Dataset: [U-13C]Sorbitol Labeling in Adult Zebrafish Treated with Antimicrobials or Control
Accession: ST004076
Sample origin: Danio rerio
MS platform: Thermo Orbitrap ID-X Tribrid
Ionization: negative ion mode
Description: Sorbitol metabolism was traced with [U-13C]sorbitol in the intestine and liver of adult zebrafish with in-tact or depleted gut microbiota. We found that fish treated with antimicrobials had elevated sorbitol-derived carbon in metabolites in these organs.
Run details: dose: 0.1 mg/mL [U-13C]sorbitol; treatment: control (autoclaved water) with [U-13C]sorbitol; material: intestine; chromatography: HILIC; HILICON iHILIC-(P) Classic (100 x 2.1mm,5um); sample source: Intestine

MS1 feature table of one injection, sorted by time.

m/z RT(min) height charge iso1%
378.196 1.46 8.6e4 1 18
470.222 1.46 6.2e4 1 27
414.195 1.46 5.6e4 1 25
404.175 1.46 4.5e4 1 19
334.169 1.46 4.5e4 - -
761.581 1.46 4.1e4 1 54
230.997 1.46 4.0e4 - -
531.290 1.46 3.8e4 - -
361.151 1.46 3.6e4 - -
286.075 1.46 3.4e4 - -
291.036 1.46 3.0e4 - -
296.096 1.46 2.7e4 - -
488.232 1.46 2.6e4 - -
201.113 1.46 2.0e4 - -
262.112 1.46 1.6e4 - -
422.141 1.46 1.5e4 - -
179.071 1.46 1.5e4 - -
229.181 1.46 1.5e4 - -
129.077 1.46 1.4e4 - -
253.144 1.46 1.3e4 - -
464.212 1.46 1.3e4 - -
295.191 1.46 1.3e4 - -
525.252 1.46 9.9e3 - -
351.184 1.46 9.7e3 - -
244.028 1.46 9.1e3 - -
241.144 1.46 6.2e3 - -
392.211 1.46 1.2e5 1 15
390.195 1.46 9.5e4 - -
484.238 1.46 6.2e4 1 37
128.828 1.46 4.1e4 - -
336.185 1.46 3.9e4 - -
128.826 1.46 3.8e4 - -
250.112 1.46 3.3e4 - -
404.211 1.46 3.0e4 - -
217.144 1.46 2.3e4 - -
541.283 1.46 1.9e4 - -
305.106 1.46 1.8e4 - -
199.134 1.46 1.7e4 - -
390.159 1.46 1.5e4 - -
597.308 1.46 1.4e4 - -
129.079 1.46 1.4e4 - -
183.139 1.46 1.3e4 - -
514.932 1.46 1.0e4 - -
236.137 1.46 9.3e3 - -
288.127 1.46 9.3e3 - -
303.091 1.46 8.4e3 - -
394.227 1.47 1.1e5 - -
481.236 1.47 1.1e5 1 23
360.149 1.47 8.3e4 - -
406.227 1.47 3.7e4 - -
356.171 1.47 3.5e4 - -
274.112 1.47 2.8e4 - -
410.164 1.47 1.4e4 - -
486.253 1.47 1.4e4 - -
121.039 1.47 1.1e4 - -
381.192 1.48 1.1e5 - -
458.222 1.48 8.8e4 - -
427.180 1.48 4.6e4 - -
259.064 1.48 7.4e4 - -
435.252 1.48 5.1e4 - -
173.118 1.49 6.0e4 - -
578.345 1.49 5.0e4 - -
133.077 1.50 1.4e5 - -
409.236 1.50 1.3e5 - -
171.102 1.50 5.9e4 - -
438.196 1.50 5.6e4 - -
248.096 1.50 4.0e4 - -
133.076 1.50 1.3e5 - -
494.325 1.50 1.1e5 - -
582.377 1.50 1.0e5 - -
386.164 1.50 9.4e4 - -
530.911 1.50 8.2e4 3 114
559.293 1.50 8.1e4 - -
290.107 1.50 6.0e4 - -
79.956 1.50 4.4e4 - -
378.160 1.50 3.9e4 - -
227.129 1.50 3.9e4 - -
202.079 1.50 2.0e4 - -
132.951 1.51 1.1e5 - -
506.325 1.51 9.3e4 - -
462.299 1.51 8.5e4 - -
580.362 1.51 7.3e4 - -
266.588 1.51 6.4e4 - -
504.311 1.51 3.8e4 - -
362.164 1.52 1.2e5 - -
496.267 1.52 7.3e4 - -
208.062 1.52 3.3e4 - -
328.122 1.52 5.2e4 - -
282.252 1.52 4.2e4 - -
245.049 1.53 8.0e4 - -
242.176 1.53 5.2e4 - -
530.914 1.53 3.5e4 - -
350.164 1.53 3.1e4 - -
463.302 1.53 2.2e4 - -
173.424 1.54 6.4e4 - -
277.156 1.54 1.4e4 - -
864.575 1.54 2.3e4 - -
180.033 1.54 1.3e4 - -
578.348 1.56 1.9e4 - -
68.996 1.56 1.7e4 - -
